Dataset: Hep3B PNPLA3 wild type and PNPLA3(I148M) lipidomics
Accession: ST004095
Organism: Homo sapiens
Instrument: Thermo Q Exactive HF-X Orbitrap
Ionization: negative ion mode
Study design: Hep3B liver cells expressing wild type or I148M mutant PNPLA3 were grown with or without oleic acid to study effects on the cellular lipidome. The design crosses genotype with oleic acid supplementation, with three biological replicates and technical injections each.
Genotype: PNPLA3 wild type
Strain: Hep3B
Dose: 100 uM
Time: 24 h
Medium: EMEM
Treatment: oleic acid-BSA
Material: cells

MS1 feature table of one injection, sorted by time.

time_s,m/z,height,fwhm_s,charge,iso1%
720,1510.083,1.0e5,8,1,88
720,1517.130,9.5e4,6,1,85
720,1506.053,7.4e4,4,1,127
720,511.474,4.1e4,7,-,-
721,857.602,2.1e5,17,-,-
721,701.584,1.9e5,12,-,-
721,214.483,1.6e5,16,-,-
721,900.499,1.5e5,10,1,59
721,756.555,1.4e5,18,-,-
721,758.400,1.0e5,7,-,-
721,1550.113,9.7e4,13,-,-
721,1653.096,9.4e4,3,-,-
721,795.583,8.4e4,13,-,-
721,770.724,8.2e4,5,-,-
721,863.601,5.9e4,11,-,-
721,748.615,5.8e4,28,-,-
722,836.583,1.9e5,23,-,-
722,1532.067,1.6e5,7,1,89
722,743.595,1.1e5,30,-,-
722,1575.131,9.4e4,17,1,69
722,798.527,9.2e4,8,-,-
722,455.410,8.6e4,21,-,-
722,1554.053,5.9e4,7,-,-
722,219.878,5.4e4,13,-,-
722,523.510,5.4e4,7,-,-
722,1562.127,4.9e4,10,-,-
722,555.499,4.9e4,5,-,-
723,884.564,2.9e5,23,-,-
723,672.498,9.6e4,9,1,54
723,1536.107,1.1e5,21,1,84
723,1556.066,8.8e4,10,-,-
723,509.494,7.4e4,31,-,-
723,766.924,6.3e4,5,-,-
723,1551.119,5.5e4,10,-,-
723,850.502,5.4e4,7,-,-
724,902.515,1.9e5,8,1,49
724,425.400,1.7e5,61,1,33
724,760.550,1.4e5,17,-,-
724,1534.081,1.1e5,6,1,61
724,728.601,9.3e4,6,-,-
724,742.632,9.1e4,32,-,-
724,495.478,7.7e4,49,-,-
724,880.524,7.3e4,6,-,-
724,207.088,7.2e4,39,-,-
724,964.486,6.0e4,19,-,-
724,711.654,5.0e4,18,-,-
725,896.496,1.5e5,10,-,-
725,481.463,1.3e5,58,-,-
725,1539.117,7.7e4,11,-,-
725,468.450,6.4e4,25,-,-
725,242.176,6.2e4,17,-,-
725,215.129,4.5e4,8,-,-
726,736.551,1.3e5,13,-,-
727,796.512,2.4e5,11,1,63
727,952.551,7.9e4,26,-,-
727,582.760,7.0e4,3,-,-
727,1304.050,6.8e4,4,-,-
728,841.580,3.7e5,17,-,-
728,702.587,7.9e4,45,-,-
728,829.534,6.8e4,13,-,-
728,302.831,6.8e4,32,-,-
728,868.597,6.4e4,13,-,-
728,786.568,6.0e4,19,-,-
728,818.543,5.7e4,8,-,-
728,1520.064,5.6e4,5,-,-
728,409.311,5.1e4,16,-,-
728,484.445,4.7e4,7,-,-
728,655.361,4.2e4,5,-,-
729,848.544,1.3e5,11,-,-
729,214.486,1.3e5,10,-,-
729,826.637,1.2e5,12,-,-
729,650.561,1.1e5,6,-,-
729,858.483,6.3e4,10,-,-
729,312.172,3.9e4,24,-,-
730,888.499,1.3e5,9,1,48
730,846.528,1.1e5,10,1,71
730,1120.023,9.3e4,3,-,-
730,882.482,9.1e4,8,-,-
730,608.507,8.3e4,7,-,-
730,753.568,7.5e4,6,-,-
730,221.154,7.4e4,52,-,-
730,280.983,6.3e4,18,-,-
730,481.332,1.7e5,28,-,-
730,467.447,1.4e5,60,-,-
730,241.996,1.0e5,21,-,-
730,621.521,1.0e5,7,-,-
730,1275.794,9.7e4,7,-,-
730,485.000,8.7e4,52,-,-
730,650.808,8.1e4,4,-,-
730,626.537,7.7e4,6,-,-
730,1290.037,7.5e4,6,-,-
730,499.435,6.3e4,30,-,-
730,795.588,5.4e4,16,-,-
730,866.509,5.3e4,4,-,-
730,650.202,5.2e4,4,-,-
730,297.162,5.2e4,24,-,-
730,271.228,4.1e4,20,-,-
731,861.550,3.4e5,8,1,68
731,696.488,3.0e5,9,1,57
731,735.520,2.0e5,8,1,40
731,934.648,1.4e5,8,1,74
731,578.436,9.6e4,6,-,-
731,788.590,6.8e4,7,-,-
731,226.966,6.5e4,31,-,-
731,474.286,6.2e4,21,-,-
731,728.562,6.0e4,5,-,-
731,876.499,5.8e4,6,-,-
732,453.431,1.6e5,61,-,-
732,411.384,9.8e4,57,-,-
732,737.678,9.5e4,7,-,-
732,886.561,4.4e4,9,-,-
733,1122.715,1.8e5,7,1,72
733,570.511,1.6e5,7,1,39
733,638.498,1.1e5,5,-,-
734,439.416,1.9e5,63,-,-
734,735.582,1.4e5,36,-,-
734,244.985,1.3e5,52,-,-
734,725.514,4.8e4,8,-,-
734,378.918,4.1e4,11,-,-
734,790.593,3.9e4,7,-,-
735,777.634,2.0e5,57,-,-
735,880.532,1.5e5,11,1,45
735,859.589,1.2e5,14,-,-
735,727.601,4.6e4,7,-,-
735,596.526,4.4e4,6,-,-
735,757.556,4.1e4,13,-,-
736,242.943,1.9e5,26,-,-
736,248.973,1.8e5,49,-,-
736,795.635,9.3e4,21,-,-
736,850.500,5.6e4,4,-,-
736,264.934,4.9e4,11,-,-
736,684.557,4.8e4,4,-,-
736,967.554,4.7e4,4,-,-
737,763.603,1.7e5,25,1,38
737,769.574,1.2e5,15,1,66
737,897.503,5.7e4,11,-,-
737,242.995,5.3e4,15,-,-
737,871.551,5.1e4,7,-,-
737,685.567,4.7e4,4,-,-
737,617.582,4.2e4,7,-,-
737,359.071,4.0e4,13,-,-
737,934.582,3.9e4,7,-,-
737,970.501,8.3e4,8,1,55
737,860.591,7.4e4,25,-,-
737,228.905,5.8e4,11,-,-
737,930.623,4.7e4,9,-,-
738,825.634,2.4e5,13,1,47
738,300.096,8.9e4,19,-,-
739,271.016,9.4e4,11,-,-
739,407.169,7.8e4,18,-,-
739,1233.783,5.8e4,7,1,57
739,384.935,5.5e4,9,-,-
739,902.588,4.6e4,11,-,-
740,299.919,2.7e5,4,-,-
740,226.978,2.6e5,11,-,-
740,232.931,1.2e5,4,-,-
740,233.930,1.1e5,4,-,-
740,212.910,9.0e4,9,-,-
740,229.937,7.0e4,6,-,-
740,207.931,6.5e4,7,-,-
740,219.878,6.2e4,15,-,-
740,224.880,4.1e4,11,-,-
741,827.580,3.0e5,12,-,-
741,329.033,1.0e5,16,-,-
741,310.931,5.1e4,20,-,-
741,877.644,4.6e4,11,-,-
742,304.914,6.0e4,15,-,-
742,763.538,5.9e4,11,-,-
742,316.948,5.5e4,12,-,-
742,232.986,5.0e4,11,-,-
742,960.663,4.8e4,8,1,77
743,799.550,2.9e5,7,1,73
743,698.514,8.4e4,13,1,36
743,910.578,5.1e4,8,-,-
744,812.582,3.0e5,12,-,-
744,212.979,2.6e5,60,-,-
744,482.466,4.5e4,6,-,-
744,625.516,4.5e4,4,-,-
745,911.574,1.5e5,5,-,-
745,979.561,7.9e4,4,-,-
745,598.498,5.0e4,4,-,-
745,243.160,3.9e4,13,-,-
746,762.567,3.1e5,9,-,-
746,214.135,1.4e5,48,-,-
746,905.558,1.4e5,4,-,-
747,946.581,1.8e5,4,1,39
747,948.593,1.5e5,4,-,-
748,908.521,2.5e5,5,-,-
748,914.535,1.8e5,4,-,-
748,562.520,1.8e5,6,-,-
748,788.583,1.1e5,4,-,-
749,778.165,3.4e5,5,-,-
749,784.932,2.8e5,4,-,-
749,772.267,2.6e5,4,-,-
750,811.271,3.5e5,3,-,-
750,1614.166,2.5e5,4,-,-
752,918.554,2.9e5,11,-,-
752,1647.141,2.4e5,8,-,-
753,302.833,2.6e5,14,-,-
755,201.400,3.3e5,14,-,-
755,813.298,2.2e5,6,-,-
756,1527.118,2.9e5,4,-,-
757,302.827,3.2e5,19,-,-
758,858.528,3.2e5,7,-,-
758,582.530,3.0e5,10,-,-
758,837.655,2.2e5,8,-,-
759,824.650,3.3e5,10,-,-
760,1658.155,3.9e5,11,1,115
760,838.629,3.6e5,8,-,-
760,207.904,2.1e5,15,-,-
761,937.611,3.8e5,6,-,-
761,886.610,3.0e5,5,-,-
762,207.899,2.5e5,16,-,-
763,207.654,3.6e5,16,-,-
763,847.583,3.3e5,10,-,-
764,1684.173,2.7e5,10,1,147
765,963.629,2.6e5,7,-,-
765,786.525,2.0e5,5,-,-
765,722.150,1.9e5,8,-,-
766,212.979,2.0e5,16,-,-
766,846.481,1.9e5,5,-,-
768,748.529,3.4e5,10,-,-
768,1650.158,2.5e5,4,-,-
768,716.872,2.2e5,9,-,-
769,1570.105,2.3e5,7,1,107
771,813.547,3.1e5,17,-,-
771,249.978,1.3e5,9,-,-
773,743.910,3.5e5,7,-,-
773,878.514,3.2e5,6,-,-
773,1009.905,2.6e5,3,-,-
773,922.578,2.2e5,10,-,-
774,737.669,3.2e5,7,-,-
774,749.491,3.2e5,7,-,-
774,1596.118,2.1e5,6,1,119
775,281.249,2.8e5,12,-,-
776,805.625,2.0e5,4,-,-
776,731.622,1.4e5,8,-,-
777,854.545,1.9e5,9,-,-
777,701.585,1.7e5,4,-,-
778,818.592,3.8e5,7,-,-
778,1532.067,2.4e5,5,-,-
779,747.617,2.9e5,19,-,-
779,816.569,2.5e5,27,-,-
780,1576.131,2.8e5,7,1,123
781,1044.858,2.4e5,7,-,-
781,649.514,2.1e5,29,-,-
782,761.385,3.5e5,6,-,-
782,701.514,1.8e5,8,-,-
783,913.582,2.9e5,6,-,-
783,1484.069,2.4e5,11,1,130
783,1075.886,2.4e5,11,-,-
783,903.516,2.1e5,10,-,-
784,664.515,3.3e5,8,-,-
785,481.332,2.2e5,21,-,-
785,1543.099,1.1e5,5,1,98
786,473.282,2.3e5,21,-,-
786,652.512,2.2e5,5,-,-
786,1574.134,1.0e5,5,-,-
787,763.604,1.3e5,21,-,-
787,922.579,9.1e4,12,-,-
787,222.878,7.1e4,25,-,-
788,784.512,2.0e5,7,-,-
788,802.613,1.2e5,9,-,-
788,821.567,1.1e5,18,-,-
788,928.531,8.3e4,3,-,-
788,271.228,5.8e4,14,-,-
789,1328.812,1.1e5,5,-,-
789,922.515,9.7e4,4,-,-
789,847.584,9.2e4,17,-,-
789,961.553,9.2e4,17,-,-
789,578.516,8.0e4,4,-,-
789,702.588,7.5e4,11,-,-
789,776.597,6.6e4,19,-,-
789,583.531,5.9e4,13,-,-
789,511.473,5.7e4,15,-,-
790,826.560,2.7e5,13,-,-
790,704.523,1.9e5,10,1,57
790,843.538,1.8e5,6,1,49
790,760.515,1.3e5,37,-,-
790,1564.152,7.7e4,11,-,-
790,878.589,7.6e4,22,-,-
790,944.573,6.0e4,19,-,-
791,1590.168,1.4e5,15,-,-
791,736.585,8.6e4,24,-,-
791,866.582,8.4e4,7,-,-
791,941.556,7.6e4,8,-,-
791,838.598,7.5e4,16,-,-
791,772.576,7.2e4,13,-,-
791,830.159,7.1e4,8,-,-
791,1028.537,6.4e4,23,-,-
791,935.539,6.2e4,10,-,-
791,859.619,9.1e4,13,-,-
791,302.832,4.0e4,13,-,-
792,874.571,1.1e5,19,-,-
792,1548.118,4.8e4,7,-,-
793,934.535,1.5e5,15,-,-
793,831.504,7.3e4,6,-,-
793,888.541,6.6e4,10,-,-
793,761.516,6.2e4,7,-,-
793,326.188,5.1e4,9,-,-
794,1502.116,1.6e5,9,1,80
794,826.501,8.8e4,10,1,50
794,825.634,6.5e4,17,-,-
794,894.488,4.5e4,9,-,-
795,1379.842,2.1e5,8,1,76
795,1529.134,2.1e5,10,1,52
795,960.551,1.4e5,21,-,-
795,742.182,9.4e4,9,-,-
795,788.501,5.4e4,9,-,-
795,1035.558,5.1e4,19,-,-
795,823.660,4.6e4,18,-,-
795,751.544,4.5e4,9,-,-
796,872.498,2.8e5,10,1,61
796,863.566,2.3e5,8,-,-
796,900.585,1.5e5,19,-,-
796,940.486,1.1e5,9,1,54
796,857.533,8.7e4,15,-,-
796,808.588,7.2e4,18,-,-
796,1596.117,6.6e4,10,-,-
796,822.565,5.7e4,13,-,-
797,878.514,3.5e5,10,1,52
797,1486.083,1.4e5,6,1,105
797,795.635,1.1e5,20,-,-
797,946.501,1.1e5,11,1,46
797,804.158,4.8e4,4,-,-
797,212.979,2.8e5,295,-,-
797,803.565,1.6e5,62,-,-
797,742.601,1.4e5,8,-,-
797,736.679,9.0e4,9,-,-
797,748.469,9.0e4,8,-,-
797,650.517,7.7e4,23,-,-
797,742.636,6.9e4,10,-,-
797,1008.473,6.5e4,10,-,-
797,787.533,5.0e4,30,-,-
797,1516.132,5.0e4,8,-,-
797,1570.102,4.5e4,5,-,-
797,737.672,4.5e4,9,-,-
797,797.966,4.2e4,18,-,-
797,764.608,4.1e4,7,-,-
798,1480.890,3.1e5,7,1,100
798,838.560,2.4e5,14,1,57
798,1192.757,1.9e5,7,1,76
798,966.566,1.9e5,26,-,-
798,799.610,1.2e5,22,1,39
798,757.646,5.2e4,49,-,-
799,915.598,3.3e5,7,1,53
799,803.627,9.7e4,15,-,-
799,339.200,9.4e4,71,-,-
799,764.524,7.0e4,20,-,-
799,267.010,4.0e4,38,-,-
800,801.573,3.8e5,9,-,-
800,853.644,2.1e5,16,-,-
800,715.613,6.6e4,22,-,-
800,239.092,4.7e4,69,-,-
800,841.627,4.7e4,16,1,51
801,940.550,1.4e5,27,-,-
801,840.575,1.4e5,11,-,-
801,1034.554,7.5e4,20,-,-
801,901.584,5.9e4,8,-,-
801,869.561,5.4e4,7,-,-
801,914.552,5.0e4,13,-,-
802,843.593,1.1e5,19,-,-
802,811.579,9.5e4,21,1,64
802,1025.557,9.5e4,6,1,70
802,842.591,8.4e4,21,-,-
802,622.541,8.2e4,7,-,-
802,407.169,8.0e4,16,-,-
802,690.530,6.9e4,6,-,-
802,1009.542,5.2e4,14,-,-
803,735.582,1.4e5,70,-,-
803,862.597,1.3e5,16,1,59
803,1019.539,8.1e4,4,-,-
803,207.088,6.4e4,60,-,-
803,686.574,4.7e4,6,-,-
803,918.555,4.1e4,12,-,-
803,903.598,4.0e4,11,-,-
804,829.595,1.9e5,12,-,-
804,1097.860,1.1e5,18,-,-
804,777.636,1.1e5,10,1,65
804,859.585,8.8e4,11,1,51
804,873.669,8.4e4,12,1,61
804,214.483,8.2e4,6,-,-
804,800.560,5.9e4,10,-,-
804,1345.795,5.8e4,5,1,94
804,645.150,4.3e4,4,-,-
804,822.527,7.6e4,8,1,59
805,924.594,1.4e5,46,-,-
805,842.533,1.2e5,7,-,-
805,877.582,8.8e4,16,-,-
805,539.505,4.3e4,37,-,-
805,257.176,3.9e4,14,-,-
806,967.569,1.0e5,27,-,-
806,1218.732,5.0e4,6,1,41
807,1008.538,6.5e4,25,-,-
807,1102.540,4.7e4,17,-,-
807,910.519,4.4e4,4,-,-
809,1353.824,2.0e5,7,1,81
809,848.542,5.1e4,11,-,-
809,629.481,4.3e4,7,-,-
810,1030.705,1.5e5,8,1,69
